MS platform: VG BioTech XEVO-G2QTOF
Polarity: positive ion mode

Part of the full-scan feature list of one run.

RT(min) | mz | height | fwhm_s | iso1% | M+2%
4.37 | 563.186 | 3.3e2 | 3 | - | -
4.37 | 149.132 | 3.0e2 | 10 | - | -
4.37 | 583.208 | 1.9e2 | 10 | - | -
4.37 | 275.199 | 1.5e2 | 5 | - | -
4.38 | 147.116 | 1.8e2 | 18 | - | -
4.40 | 595.177 | 3.6e2 | 8 | - | -
4.40 | 563.206 | 2.4e2 | 5 | - | -
4.40 | 186.954 | 2.2e2 | 11 | - | -
4.40 | 835.257 | 2.0e2 | 8 | - | -
4.40 | 325.106 | 1.4e2 | 7 | - | -
4.41 | 705.254 | 2.5e2 | 5 | - | -
4.41 | 579.375 | 1.7e2 | 9 | - | -
4.41 | 269.137 | 1.5e2 | 15 | - | -
4.42 | 1018.394 | 3.6e2 | 6 | - | -
4.42 | 840.309 | 2.8e2 | 5 | - | -
4.42 | 410.161 | 2.8e2 | 6 | - | -
4.46 | 852.278 | 3.7e2 | 5 | - | -
4.46 | 609.169 | 3.6e2 | 7 | - | -
4.46 | 834.293 | 2.0e2 | 6 | - | -
4.46 | 646.253 | 1.8e2 | 16 | - | -
4.46 | 501.210 | 1.5e2 | 5 | - | -
4.46 | 398.162 | 1.3e2 | 7 | - | -
4.47 | 835.288 | 4.4e2 | 8 | - | -
4.47 | 650.242 | 3.6e2 | 7 | - | -
4.47 | 141.092 | 2.4e2 | 14 | - | -
4.47 | 565.212 | 2.3e2 | 8 | - | -
4.47 | 110.021 | 2.3e2 | 7 | - | -
4.47 | 389.152 | 1.3e2 | 9 | - | -
4.47 | 167.106 | 1.2e2 | 8 | - | -
4.48 | 652.227 | 2.3e2 | 9 | - | -
4.48 | 413.179 | 2.3e2 | 13 | - | -
4.48 | 618.224 | 1.2e2 | 8 | - | -
4.49 | 393.188 | 3.1e2 | 11 | - | -
4.51 | 660.230 | 2.8e2 | 6 | - | -
4.51 | 606.272 | 2.6e2 | 10 | - | -
4.51 | 632.212 | 2.5e2 | 6 | - | -
4.51 | 539.338 | 1.3e2 | 4 | - | -
4.53 | 660.255 | 3.9e2 | 6 | - | -
4.53 | 625.158 | 3.8e2 | 5 | - | -
4.53 | 121.101 | 2.8e2 | 6 | - | -
4.53 | 107.087 | 2.3e2 | 8 | - | -
4.53 | 576.306 | 1.8e2 | 7 | - | -
4.55 | 677.254 | 2.8e2 | 6 | - | -
4.55 | 165.124 | 1.3e2 | 8 | - | -
4.55 | 643.238 | 1.1e2 | 9 | - | -
4.59 | 651.222 | 3.1e2 | 5 | - | -
4.59 | 817.226 | 2.7e2 | 7 | - | -
4.59 | 545.201 | 2.6e2 | 6 | - | -
4.59 | 527.184 | 2.2e2 | 7 | - | -
4.59 | 287.054 | 1.9e2 | 8 | - | -
4.59 | 169.975 | 1.9e2 | 36 | - | -
4.60 | 710.210 | 1.4e2 | 8 | - | -
4.60 | 287.049 | 1.3e2 | 9 | - | -
4.61 | 110.019 | 3.3e2 | 13 | - | -
4.61 | 175.147 | 2.2e2 | 13 | - | -
4.61 | 112.017 | 1.9e2 | 4 | - | -
4.61 | 570.253 | 1.2e2 | 5 | - | -
4.61 | 339.101 | 3.4e2 | 8 | - | -
4.61 | 665.379 | 3.4e2 | 3 | - | -
4.61 | 369.121 | 3.2e2 | 5 | - | -
4.61 | 499.141 | 1.3e2 | 6 | - | -
4.62 | 233.152 | 2.3e2 | 2 | - | -
4.62 | 130.049 | 1.4e2 | 2 | - | -
4.63 | 465.184 | 3.3e2 | 5 | - | -
4.63 | 678.227 | 2.9e2 | 5 | - | -
4.63 | 679.243 | 2.3e2 | 7 | - | -
4.64 | 565.113 | 3.9e2 | 3 | - | -
4.64 | 662.261 | 3.2e2 | 4 | 36 | -
4.64 | 588.262 | 2.5e2 | 3 | - | -
4.64 | 651.243 | 2.1e2 | 2 | - | -
4.64 | 205.123 | 1.5e2 | 6 | - | -
4.65 | 629.146 | 3.5e2 | 5 | - | -
4.65 | 678.272 | 1.8e2 | 7 | 45 | -
4.65 | 581.212 | 1.2e2 | 3 | - | -
4.66 | 662.270 | 1.5e2 | 7 | - | -
4.66 | 509.163 | 1.4e2 | 5 | - | -
4.68 | 622.259 | 1.9e2 | 6 | - | -
4.68 | 154.990 | 1.2e2 | 4 | - | -
4.69 | 606.272 | 1.8e2 | 12 | - | -
4.69 | 325.109 | 1.7e2 | 6 | - | -
4.69 | 461.243 | 1.6e2 | 4 | - | -
4.69 | 401.159 | 1.2e2 | 11 | - | -
4.69 | 708.310 | 1.1e2 | 5 | - | -
4.72 | 664.274 | 3.6e2 | 5 | 47 | -
4.72 | 647.269 | 2.0e2 | 7 | - | -
4.72 | 709.310 | 1.9e2 | 7 | - | -
4.72 | 642.243 | 1.8e2 | 3 | - | -
4.72 | 171.997 | 1.2e2 | 7 | - | -
4.73 | 369.111 | 3.6e2 | 5 | - | -
4.73 | 802.230 | 2.8e2 | 3 | - | -
4.73 | 417.153 | 2.8e2 | 6 | - | -
4.73 | 621.248 | 2.2e2 | 7 | - | -
4.73 | 648.273 | 2.1e2 | 8 | - | -
4.73 | 125.096 | 1.4e2 | 12 | - | -
4.73 | 193.158 | 1.1e2 | 12 | - | -
4.74 | 646.274 | 3.3e2 | 8 | - | -
4.74 | 421.187 | 2.5e2 | 5 | - | -
4.74 | 664.202 | 2.3e2 | 8 | - | -
4.74 | 625.147 | 2.0e2 | 7 | - | -
4.75 | 614.154 | 3.9e2 | 3 | - | -
4.75 | 131.050 | 2.1e2 | 3 | - | -
4.75 | 693.238 | 2.0e2 | 4 | - | -
4.75 | 502.268 | 1.5e2 | 3 | - | -
4.75 | 151.110 | 1.4e2 | 11 | - | -
4.75 | 210.160 | 1.3e2 | 7 | - | -
4.76 | 707.311 | 2.4e2 | 9 | - | -
4.76 | 705.249 | 1.6e2 | 9 | - | -
4.76 | 739.364 | 1.4e2 | 8 | - | -
4.77 | 433.112 | 4.0e2 | 4 | - | -
4.77 | 1104.413 | 3.3e2 | 11 | - | -
4.79 | 634.231 | 4.6e2 | 5 | - | -
4.79 | 652.212 | 3.2e2 | 5 | - | -
4.79 | 1295.427 | 2.4e2 | 3 | - | -
4.79 | 604.246 | 1.7e2 | 6 | - | -
4.80 | 761.272 | 4.0e2 | 7 | - | -
4.80 | 618.247 | 2.5e2 | 5 | - | -
4.81 | 836.301 | 2.0e2 | 6 | - | -
4.81 | 461.237 | 1.9e2 | 8 | - | -
4.81 | 835.308 | 1.3e2 | 6 | - | -
4.82 | 433.105 | 2.8e2 | 6 | - | -
4.82 | 576.259 | 2.7e2 | 3 | - | -
4.82 | 339.115 | 1.8e2 | 4 | - | -
4.82 | 648.293 | 1.8e2 | 7 | - | -
4.83 | 562.409 | 3.2e2 | 5 | - | -
4.83 | 370.125 | 1.2e2 | 6 | - | -
4.83 | 467.243 | 1.2e2 | 12 | - | -
4.83 | 503.260 | 1.2e2 | 9 | - | -
4.86 | 611.173 | 1.8e2 | 8 | - | -
4.87 | 662.241 | 3.8e2 | 5 | - | -
4.87 | 778.247 | 2.7e2 | 2 | - | -
4.87 | 355.107 | 2.1e2 | 8 | - | -
4.90 | 359.283 | 4.6e2 | 7 | - | -
4.90 | 339.101 | 2.4e2 | 8 | - | -
4.90 | 186.956 | 2.2e2 | 20 | - | -
4.90 | 611.182 | 1.8e2 | 10 | - | -
4.90 | 1104.389 | 1.8e2 | 7 | - | -
4.90 | 597.159 | 1.8e2 | 7 | - | -
4.91 | 153.128 | 1.7e2 | 8 | - | -
4.93 | 137.096 | 4.0e2 | 4 | - | -
4.93 | 321.238 | 3.5e2 | 4 | - | -
4.93 | 112.018 | 2.7e2 | 12 | - | -
4.93 | 127.039 | 1.9e2 | 7 | - | -
4.93 | 484.276 | 1.9e2 | 4 | - | -
4.94 | 339.251 | 2.9e2 | 5 | - | -
4.94 | 157.121 | 2.8e2 | 5 | - | -
4.94 | 545.201 | 1.7e2 | 5 | - | -
4.94 | 555.187 | 1.7e2 | 5 | - | -
4.94 | 539.334 | 1.6e2 | 7 | - | -
4.94 | 413.175 | 1.3e2 | 7 | - | -
4.96 | 631.274 | 4.1e2 | 5 | - | -
4.96 | 177.055 | 2.4e2 | 11 | - | -
4.96 | 211.167 | 2.0e2 | 8 | - | -
4.96 | 538.216 | 1.6e2 | 8 | - | -
4.96 | 145.049 | 1.4e2 | 7 | - | -
4.96 | 538.199 | 1.3e2 | 7 | - | -
4.96 | 660.255 | 1.2e2 | 9 | - | -
4.99 | 459.227 | 2.3e2 | 8 | - | -
4.99 | 652.319 | 1.1e2 | 4 | - | -
5.00 | 110.020 | 2.8e2 | 16 | - | -
5.00 | 154.992 | 1.6e2 | 2 | - | -
5.00 | 163.035 | 4.3e2 | 4 | - | -
5.00 | 648.270 | 2.6e2 | 3 | - | -
5.00 | 411.239 | 1.9e2 | 4 | - | -
5.00 | 128.950 | 1.3e2 | 22 | - | -
5.00 | 530.215 | 1.1e2 | 12 | - | -
5.01 | 181.121 | 3.0e2 | 4 | - | -
5.01 | 449.113 | 2.8e2 | 2 | - | -
5.01 | 209.149 | 1.7e2 | 1 | - | -
5.01 | 119.085 | 1.4e2 | 3 | - | -
5.01 | 649.296 | 1.3e2 | 3 | - | -
5.01 | 680.275 | 1.9e2 | 1 | - | -
5.01 | 411.230 | 1.6e2 | 2 | - | -
5.01 | 692.247 | 1.3e2 | 6 | - | -
5.01 | 171.992 | 1.2e2 | 3 | - | -
5.01 | 777.238 | 1.2e2 | 2 | - | -
5.01 | 648.195 | 3.7e2 | 5 | - | -
5.01 | 175.148 | 2.1e2 | 8 | - | -
5.01 | 112.016 | 1.8e2 | 4 | - | -
5.01 | 219.172 | 1.8e2 | 3 | - | -
5.01 | 225.147 | 1.5e2 | 9 | - | -
5.02 | 416.353 | 3.9e2 | 2 | - | -
5.02 | 646.268 | 3.0e2 | 8 | - | -
5.02 | 648.219 | 2.9e2 | 8 | - | -
5.02 | 284.621 | 2.5e2 | 2 | - | -
5.02 | 632.204 | 1.7e2 | 5 | - | -
5.02 | 153.128 | 1.6e2 | 10 | - | -
5.03 | 604.265 | 2.9e2 | 5 | - | -
5.03 | 307.260 | 2.1e2 | 3 | - | -
5.03 | 193.158 | 1.5e2 | 3 | - | -
5.04 | 604.250 | 3.9e2 | 4 | 38 | -
5.04 | 307.265 | 2.9e2 | 5 | - | -
5.04 | 471.273 | 2.4e2 | 6 | - | -
5.04 | 339.106 | 2.2e2 | 11 | - | -
5.04 | 359.271 | 2.0e2 | 3 | - | -
5.04 | 511.179 | 2.0e2 | 3 | - | -
5.04 | 323.264 | 1.4e2 | 4 | - | -
5.04 | 289.254 | 1.3e2 | 8 | - | -
5.04 | 155.104 | 1.2e2 | 16 | - | -
5.05 | 359.282 | 4.1e2 | 2 | - | -
5.05 | 666.181 | 2.4e2 | 6 | - | -
